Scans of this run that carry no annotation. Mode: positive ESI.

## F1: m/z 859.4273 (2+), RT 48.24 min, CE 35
320.368 15
508.357 16
740.945 13
741.609 16
750.423 16
752.251 26
758.514 17
775.444 18
776.055 15
784.857 26
793.610 15
821.029 36
823.884 59
831.686 19
832.381 14
833.870 29
841.398 81
846.539 27
902.309 22
908.676 18
914.952 15
915.762 12
925.923 100
927.703 24
960.441 27
966.573 16
986.887 23
1004.534 30
1027.855 16
1056.484 41
1078.180 16
1096.319 14
1170.617 13
1380.565 14
1398.485 26
1499.725 17

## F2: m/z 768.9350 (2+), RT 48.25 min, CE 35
327.238 23
440.279 9
549.320 14
606.258 13
606.967 3
638.480 3
662.749 14
703.584 6
714.093 6
722.629 3
745.389 4
748.580 3
760.032 3
882.724 3
914.937 4
943.862 4
966.564 4
1045.528 3
1097.593 100
1098.739 55
1099.648 4
1210.792 13
1211.733 7

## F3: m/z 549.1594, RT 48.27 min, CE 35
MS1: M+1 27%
271.108 100
272.177 34
403.114 36
404.174 10

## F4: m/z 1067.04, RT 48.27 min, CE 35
350.363 4
492.130 9
672.556 5
895.130 18
936.785 5
940.704 8
976.194 11
984.177 15
985.217 17
985.947 22
992.991 100
996.652 5
1002.650 14
1005.427 78
1007.177 7
1007.945 4
1011.021 3
1014.305 88
1023.177 43
1035.161 24
1035.847 24
1038.336 13
1045.581 16

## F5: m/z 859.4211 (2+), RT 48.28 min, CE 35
572.042 21
657.407 21
662.370 28
750.457 55
758.314 27
762.503 18
775.645 67
776.343 37
793.823 15
841.230 100
841.865 48
844.548 14
872.194 62
884.848 12
891.047 36
916.603 18
942.852 30
943.502 28
960.635 30
977.106 20
991.665 14
1006.511 57
1009.954 13
1011.745 23
1013.880 15
1020.179 24
1056.597 14
1075.637 15
1114.723 15
1221.734 16
1317.352 20
1381.153 29
1398.513 51
1455.491 13
1499.781 25
1714.807 21

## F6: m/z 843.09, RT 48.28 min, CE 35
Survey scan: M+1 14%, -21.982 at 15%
317.048 4
471.563 7
500.852 10
506.245 29
537.886 26
545.561 26
574.298 28
634.749 28
638.344 5
645.398 51
654.603 13
659.331 12
663.830 26
723.835 9
725.553 4
744.282 21
745.213 12
755.379 41
767.215 59
769.339 31
770.317 55
777.347 9
779.398 15
781.185 75
784.535 48
785.680 21
794.426 14
799.674 20
806.546 48
810.581 100
811.753 28
813.808 11
824.492 78
825.100 62
827.706 52

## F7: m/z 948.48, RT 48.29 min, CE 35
640.201 13
666.423 9
699.090 20
702.361 11
709.848 26
733.397 15
737.140 11
756.500 11
769.194 10
772.541 7
787.869 14
811.384 17
812.837 60
816.985 12
819.119 15
841.312 48
855.367 42
856.752 9
861.562 6
882.549 21
883.737 16
893.705 100
894.798 61
895.968 7
897.517 11
901.775 59
902.425 28
910.245 10
911.864 21
913.692 8
919.596 58
923.249 20
927.406 21
928.864 8
930.418 44
932.683 33

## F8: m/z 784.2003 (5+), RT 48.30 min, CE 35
624.168 8
721.022 7
751.686 12
755.134 16
758.277 12
758.980 16
771.742 10
773.232 15
804.514 19
832.659 13
838.457 7
841.235 12
850.611 14
858.063 7
861.119 25
867.188 11
885.092 22
889.823 47
890.450 18
899.756 18
910.718 17
915.294 77
918.693 11
928.978 17
933.330 42
935.241 9
947.110 17
948.065 36
948.994 7
1060.502 11
1891.368 14
1894.102 29
1937.378 6
1942.086 100
1958.556 10
1979.335 44

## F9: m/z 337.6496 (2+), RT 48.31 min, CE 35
279.119 10
279.822 7
293.243 7
300.160 18
302.266 100
314.310 61
315.257 6
319.495 5
320.318 4
323.399 7
328.922 43
329.788 4
448.247 4
557.401 35
558.422 8

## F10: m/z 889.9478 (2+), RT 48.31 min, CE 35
551.557 10
575.104 45
592.924 15
598.418 7
600.141 8
662.349 65
663.511 27
668.741 15
702.512 17
758.369 18
764.617 8
772.994 12
775.243 100
776.290 35
788.452 9
812.823 8
826.533 8
829.621 12
830.717 38
831.636 22
870.500 16
872.936 7
882.376 8
949.257 42
950.547 12
986.767 16
990.859 20
1011.580 9
1043.938 16
1076.400 36
1099.944 9
1117.122 27
1118.558 10
1130.361 25
1259.481 10
1353.287 8

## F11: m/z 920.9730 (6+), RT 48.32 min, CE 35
769.171 3
774.725 4
849.554 5
896.294 5
956.055 4
965.475 16
972.496 3
974.585 5
976.736 4
989.821 32
990.721 6
995.489 6
1019.538 4
1021.930 7
1046.339 7
1061.308 8
1064.127 16
1064.885 4
1066.300 15
1068.057 33
1069.292 5
1080.069 5
1172.677 3
1196.113 4
1205.013 8
1812.182 4
1904.405 12
1915.494 4
1944.122 11
1973.941 4
1974.908 7
1978.464 100
1987.368 7
1993.396 8

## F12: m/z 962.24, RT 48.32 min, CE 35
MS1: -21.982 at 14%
492.443 18
533.709 14
586.472 23
633.281 84
674.792 26
689.292 5
713.863 18
719.029 5
742.324 22
781.998 21
784.637 49
797.346 16
808.220 14
815.298 12
817.162 32
825.388 39
838.087 19
846.713 13
850.840 71
857.921 25
875.646 39
879.441 44
897.608 7
899.777 26
900.604 14
915.508 37
923.589 78
925.197 63
929.346 18
931.438 40
932.290 100
940.626 67
949.284 56

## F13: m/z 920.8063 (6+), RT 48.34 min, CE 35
718.650 10
814.382 15
832.574 14
843.133 12
871.788 10
875.895 10
887.373 25
890.190 26
897.658 14
900.832 17
908.219 12
950.171 19
965.038 55
974.119 14
985.884 24
989.858 47
995.415 14
1011.373 11
1018.148 11
1029.480 11
1034.479 14
1056.555 15
1057.438 11
1064.072 45
1065.561 25
1067.920 100
1076.001 13
1080.351 16
1167.772 14
1873.971 20
1924.335 46
1957.329 11
1958.419 34
1966.415 17
1979.892 10
1996.474 44

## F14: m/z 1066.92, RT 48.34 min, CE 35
350.236 3
467.385 11
534.241 8
605.489 5
614.294 7
642.657 4
703.234 5
763.438 18
828.425 17
876.679 4
894.003 52
954.325 19
956.376 35
975.659 9
992.934 66
993.898 30
999.888 11
1005.210 61
1008.569 46
1010.913 11
1012.369 9
1014.161 100
1016.633 9
1019.901 41
1021.317 30
1022.439 28
1023.126 51
1024.276 4
1028.832 22
1034.417 20
1042.832 60
1043.880 72
1044.796 10
1046.286 6
1048.612 13
1050.434 11

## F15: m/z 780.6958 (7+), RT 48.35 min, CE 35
730.223 5
749.544 9
755.786 3
809.246 3
937.877 3
978.163 4
1008.744 3
1824.989 5
1838.742 20
1895.026 30
1911.543 7
1917.693 10
1923.344 4
1925.418 16
1938.918 4
1944.802 3
1960.521 5
1991.319 8
1991.948 26
1993.263 9
1996.461 4
1998.249 12
1999.954 100

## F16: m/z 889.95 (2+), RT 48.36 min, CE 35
575.297 26
645.412 24
662.389 23
706.542 19
775.356 54
791.176 47
793.247 23
793.992 30
800.090 20
830.590 60
851.484 33
853.673 24
863.427 29
866.113 86
869.809 28
872.189 22
873.009 73
874.054 76
920.825 39
922.917 41
927.250 19
942.593 55
960.874 63
963.601 58
990.726 27
992.235 27
995.596 24
1014.223 100
1027.238 36
1032.588 24
1043.554 19
1053.149 20
1077.608 23
1090.243 22
1099.640 22
1100.626 52

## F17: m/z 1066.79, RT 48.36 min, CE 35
441.970 4
503.453 4
508.708 10
541.317 7
612.429 4
613.896 12
636.590 4
714.377 12
745.510 4
753.057 17
827.625 4
853.692 6
883.915 8
952.429 13
958.375 8
960.823 30
976.766 8
983.013 8
985.776 21
991.093 21
993.077 100
999.257 5
1000.230 24
1006.068 19
1011.916 23
1014.313 35
1023.135 39
1031.107 14
1037.869 9
1040.644 13
1043.103 33
1044.884 22
1048.365 8
1049.182 7
1051.927 22

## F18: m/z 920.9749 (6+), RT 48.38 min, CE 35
766.567 14
782.661 14
783.853 18
789.044 13
823.642 14
886.872 51
891.651 14
957.451 13
965.384 49
990.028 52
992.211 20
995.651 23
1015.135 22
1021.986 30
1022.616 23
1034.993 35
1038.392 32
1045.735 16
1060.758 38
1064.251 60
1065.919 12
1067.403 52
1068.012 100
1068.974 18
1078.516 13
1079.830 15
1113.620 13
1124.731 20
1153.199 13
1888.753 54
1900.852 41
1911.141 31
1969.051 16
1972.990 61
1986.639 51
1994.601 20

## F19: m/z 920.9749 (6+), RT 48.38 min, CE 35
774.106 4
814.882 4
832.678 5
884.160 16
887.175 8
890.084 9
895.523 6
901.069 10
960.949 4
965.254 29
978.541 4
989.719 21
990.686 7
992.327 5
995.588 14
1007.345 5
1011.298 4
1017.045 5
1031.079 7
1034.526 4
1060.569 9
1061.310 7
1064.264 29
1065.294 7
1066.196 6
1067.866 39
1080.023 11
1081.031 3
1845.820 5
1873.063 6
1944.511 5
1956.791 6
1970.431 15
1974.497 6
1985.863 100
1987.816 22

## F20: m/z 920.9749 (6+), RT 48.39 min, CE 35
701.184 10
719.374 12
859.038 12
886.744 11
900.833 9
964.922 16
965.693 52
978.636 14
979.250 9
988.490 16
990.217 37
992.500 11
995.561 63
1022.208 28
1038.645 74
1044.248 16
1056.667 14
1064.053 46
1066.061 52
1067.725 100
1068.491 31
1072.087 9
1073.422 15
1077.885 9
1080.151 13
1086.970 8
1151.650 12
1280.405 14
1859.013 10
1897.198 64
1899.599 60
1922.739 37
1949.979 10
1952.445 18
1967.148 10
1973.584 33

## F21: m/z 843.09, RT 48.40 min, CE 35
247.052 7
325.157 32
342.934 4
455.226 11
456.304 4
486.476 5
491.727 11
500.477 4
506.014 7
530.385 6
537.306 5
577.481 9
693.160 6
710.434 6
718.923 16
734.442 7
754.868 5
760.897 16
779.844 11
784.419 16
787.478 22
793.223 5
798.174 12
800.899 19
807.056 5
808.800 41
810.493 10
812.867 100
815.587 8
818.463 14
822.075 36
824.100 9
825.372 14
827.471 29
829.597 22
833.573 4

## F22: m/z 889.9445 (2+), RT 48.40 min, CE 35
575.297 27
593.204 14
662.299 30
748.654 17
762.139 14
775.212 19
779.437 28
830.805 15
848.678 14
870.484 23
872.525 15
876.443 20
894.414 32
908.618 23
909.602 62
913.238 14
926.260 35
940.526 15
949.453 16
956.217 80
961.464 37
963.153 54
964.792 13
978.148 14
979.782 35
990.438 36
1035.298 15
1042.896 45
1058.005 100
1072.103 19
1074.474 30
1080.699 37
1111.329 34
1115.090 17
1138.927 16
1702.228 28

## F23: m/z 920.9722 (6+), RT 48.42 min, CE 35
873.435 4
880.250 3
887.135 10
889.931 5
901.170 5
943.089 4
960.969 4
964.898 4
989.826 8
991.862 5
1010.907 6
1015.180 4
1017.493 3
1060.421 7
1064.303 18
1067.870 30
1076.257 4
1223.843 5
1890.614 3
1922.262 4
1929.064 38
1944.797 7
1977.319 100
1979.022 71
1984.888 6
1992.752 21
1995.080 7

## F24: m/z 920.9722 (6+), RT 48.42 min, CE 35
782.966 8
823.468 13
832.469 6
876.187 11
884.025 31
887.022 15
890.065 26
897.283 7
901.268 7
902.809 6
905.460 8
955.568 6
956.741 8
965.409 26
978.163 9
990.001 42
992.180 23
995.495 29
1015.835 6
1018.265 6
1022.381 6
1031.441 7
1034.975 21
1038.480 33
1044.184 10
1054.848 7
1056.573 7
1060.696 23
1064.344 49
1065.836 26
1067.792 100
1079.996 21
1197.670 7
1204.739 6
1883.838 13
1946.898 10

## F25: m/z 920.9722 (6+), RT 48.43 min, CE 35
631.768 10
774.217 16
782.983 19
832.597 12
876.228 11
887.196 7
890.074 29
961.055 18
965.177 41
978.277 18
982.630 7
988.670 11
990.168 65
992.419 19
995.494 62
996.597 12
1012.027 10
1015.654 7
1017.658 8
1021.955 18
1034.894 22
1038.586 20
1043.924 9
1045.047 8
1052.418 8
1060.951 26
1064.284 100
1065.808 45
1067.496 64
1068.117 82
1080.064 40
1080.852 8
1799.943 16
1849.709 9
1945.280 11
1978.589 12

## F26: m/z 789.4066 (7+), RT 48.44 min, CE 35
635.794 4
680.162 4
746.987 3
752.722 4
757.394 9
763.226 7
770.932 8
772.466 4
820.013 3
846.593 3
847.468 3
862.591 4
872.433 4
875.873 7
886.866 5
889.923 41
905.928 9
907.085 4
915.833 4
933.103 4
964.979 3
965.622 6
979.936 4
990.465 4
995.785 6
1011.935 4
1020.713 4
1026.067 3
1831.995 3
1869.412 6
1950.072 16
1959.674 24
1963.243 8
1967.927 27
1978.535 18
1988.466 100

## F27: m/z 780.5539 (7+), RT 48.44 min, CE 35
630.178 9
659.701 19
695.323 10
717.864 23
722.714 41
730.035 10
761.083 10
792.259 27
820.038 8
824.291 15
832.635 10
834.822 32
835.875 10
836.680 10
841.853 9
860.727 8
875.615 20
877.146 17
905.760 9
908.478 26
927.550 7
971.451 9
989.051 17
1006.676 13
1044.691 8
1098.526 13
1099.180 20
1735.713 7
1858.400 23
1880.885 66
1885.301 37
1925.491 16
1945.203 7
1949.117 16
1983.781 96
1994.774 100

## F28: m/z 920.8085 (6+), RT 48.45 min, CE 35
675.077 11
775.037 11
782.791 13
871.451 13
872.190 12
876.195 12
887.149 29
890.138 24
892.694 15
901.266 12
907.939 13
965.322 61
978.134 29
980.008 11
990.024 63
991.767 32
992.437 22
995.747 67
1011.705 11
1015.575 12
1017.950 24
1022.479 31
1038.341 26
1043.762 17
1044.376 18
1061.134 11
1064.377 71
1065.945 25
1067.141 24
1067.998 100
1071.044 11
1841.937 12
1980.689 20
1989.435 19
1990.754 53
1992.238 70

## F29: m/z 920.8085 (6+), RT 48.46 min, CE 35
632.128 4
821.504 6
832.424 14
833.664 8
844.250 11
897.063 9
964.892 23
965.922 15
1044.213 11
1061.280 5
1064.106 8
1065.995 16
1068.046 31
1069.012 5
1076.087 5
1080.655 7
1091.842 5
1100.890 7
1222.936 11
1284.986 8
1862.035 37
1900.048 15
1917.728 15
1920.177 5
1925.830 8
1943.761 18
1954.652 45
1958.004 100
1959.628 11
1961.899 5
1974.961 30
1979.483 10
1987.204 23
1992.775 5
1996.558 25
1997.381 24

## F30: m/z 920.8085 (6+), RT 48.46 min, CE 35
625.658 8
675.116 9
730.679 9
773.999 17
830.162 15
845.444 17
907.673 14
949.656 8
960.351 18
965.229 11
990.086 31
991.947 20
995.482 14
1015.180 15
1031.319 10
1034.658 10
1038.378 11
1039.396 8
1041.581 19
1044.070 13
1051.434 15
1060.536 17
1061.179 9
1064.040 43
1065.527 17
1067.688 68
1080.028 12
1087.842 9
1161.645 9
1940.755 28
1973.113 17
1976.401 22
1980.566 83
1987.897 11
1996.855 18
1999.361 100

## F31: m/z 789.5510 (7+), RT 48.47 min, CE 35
631.791 8
771.459 5
772.571 6
815.799 16
823.660 5
827.100 5
843.822 8
853.118 10
862.386 7
864.003 8
864.750 8
867.095 9
867.919 5
871.684 5
876.131 21
883.696 4
887.038 15
890.153 33
891.841 6
900.841 8
906.905 8
960.176 6
974.393 9
1020.039 6
1169.308 6
1190.990 8
1888.535 17
1917.047 13
1928.024 100
1954.083 53
1974.123 12
1976.050 5
1985.072 11
1989.910 35
1992.551 32
1998.128 35

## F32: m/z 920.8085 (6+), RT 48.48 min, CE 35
774.059 19
774.947 8
832.823 14
887.106 25
889.936 17
897.543 8
901.074 11
960.803 17
964.709 9
965.400 77
974.703 11
989.964 64
991.879 16
992.527 21
996.117 12
1008.598 11
1015.611 14
1035.059 10
1038.425 27
1043.617 17
1044.246 9
1060.549 28
1064.042 22
1064.644 32
1065.812 27
1066.583 9
1067.705 81
1068.335 100
1075.955 8
1079.945 19
1902.211 9
1948.264 8
1954.568 27
1981.377 9
1983.017 12
1987.248 11

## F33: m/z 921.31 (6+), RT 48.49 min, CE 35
773.868 4
823.836 6
852.631 4
860.967 4
876.553 4
884.177 6
887.289 12
889.702 11
901.372 5
906.244 5
960.873 6
965.114 20
966.036 7
985.816 5
988.529 6
989.966 29
990.737 5
991.785 10
995.578 28
1016.008 5
1022.778 5
1034.863 14
1038.380 9
1044.148 10
1060.557 11
1061.226 5
1064.316 33
1065.317 7
1066.017 7
1067.913 100
1068.762 8
1075.409 4
1080.165 13
1925.124 19
1947.043 13
1983.440 11

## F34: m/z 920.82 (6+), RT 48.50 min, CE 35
790.329 10
805.252 15
832.720 13
887.279 24
901.974 17
903.906 11
940.907 11
960.816 19
965.006 44
978.145 23
989.816 57
991.039 13
995.557 36
996.553 17
1008.630 13
1021.947 25
1031.359 13
1038.203 29
1043.561 21
1044.173 14
1064.157 99
1065.741 23
1067.674 96
1080.082 14
1085.258 15
1862.261 33
1879.056 10
1884.430 12
1895.037 17
1921.841 20
1949.936 100
1978.812 35
1988.854 12
1994.158 30
1995.099 52
1999.698 19

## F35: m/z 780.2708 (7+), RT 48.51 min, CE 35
625.512 21
683.996 26
700.400 31
716.466 25
725.698 50
735.973 37
750.350 29
755.300 37
758.752 22
761.750 22
763.817 48
764.884 33
791.393 21
799.346 49
820.460 22
824.554 39
828.086 22
834.840 90
849.551 26
875.404 26
880.597 25
906.558 42
907.364 22
908.359 41
936.985 22
980.581 28
1001.087 25
1008.660 39
1928.782 100
1952.324 37
1962.847 22
1970.338 36
1971.690 35
1991.242 45
1993.552 76
1996.474 26

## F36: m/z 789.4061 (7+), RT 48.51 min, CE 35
698.261 8
754.184 7
764.108 8
812.623 8
815.684 9
844.057 10
853.121 18
871.990 11
876.283 22
887.075 36
888.138 14
890.010 30
900.837 17
901.484 8
906.140 9
918.187 12
953.109 8
960.909 11
961.537 8
964.913 12
971.651 9
982.077 8
983.414 10
987.069 7
990.084 14
1801.522 17
1842.428 9
1851.509 12
1884.078 8
1944.597 7
1947.185 100
1958.294 13
1971.664 10
1991.602 22
1993.224 64
1998.526 10

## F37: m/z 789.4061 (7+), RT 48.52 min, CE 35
645.079 10
674.859 11
746.681 20
763.551 12
823.821 13
825.662 13
827.030 11
843.639 24
844.361 32
846.498 16
847.688 23
864.778 16
872.048 9
876.180 47
877.096 10
884.146 18
887.166 84
890.011 100
890.839 18
891.656 9
901.199 30
933.073 13
949.417 9
961.102 14
965.014 21
965.677 12
1011.965 15
1195.611 16
1809.448 11
1826.101 11
1849.691 19
1870.483 10
1936.802 22
1953.597 24
1973.135 12
1975.133 56

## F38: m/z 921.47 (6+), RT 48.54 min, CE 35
631.285 8
773.969 10
782.988 9
876.339 9
883.973 10
886.987 13
890.028 10
890.693 11
900.314 8
901.259 9
960.899 15
965.264 38
990.149 63
991.068 9
992.013 14
995.706 30
1015.304 20
1017.827 9
1022.465 14
1038.391 35
1039.036 9
1044.214 15
1052.973 14
1060.964 25
1063.785 18
1064.421 50
1065.783 19
1067.807 100
1068.491 27
1080.005 19
1869.258 9
1908.101 8
1946.739 20
1947.356 10
1975.389 25
1998.416 15

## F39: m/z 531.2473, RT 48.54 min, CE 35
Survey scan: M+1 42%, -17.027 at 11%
303.026 5
387.976 11
415.420 4
416.156 100

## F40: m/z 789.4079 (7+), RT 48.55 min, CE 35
631.575 6
664.315 13
826.775 14
829.962 25
844.033 15
846.044 7
847.537 10
862.965 8
867.739 7
871.774 9
876.335 37
884.014 12
887.136 17
890.131 47
898.752 7
900.818 29
932.631 11
942.858 9
960.749 16
961.474 7
990.047 33
990.827 10
1017.437 9
1772.224 7
1907.800 10
1911.611 9
1916.014 52
1930.128 10
1936.677 100
1941.539 46
1954.872 29
1981.520 27
1984.302 22
1984.970 16
1989.115 9
1997.908 7

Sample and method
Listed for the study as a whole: food metagenome, blank sample
Mass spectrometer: LTQ-FT (Thermo Fisher Scientific)
Run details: organism: food metagenome; food: Pork sausage Vienna
Dataset: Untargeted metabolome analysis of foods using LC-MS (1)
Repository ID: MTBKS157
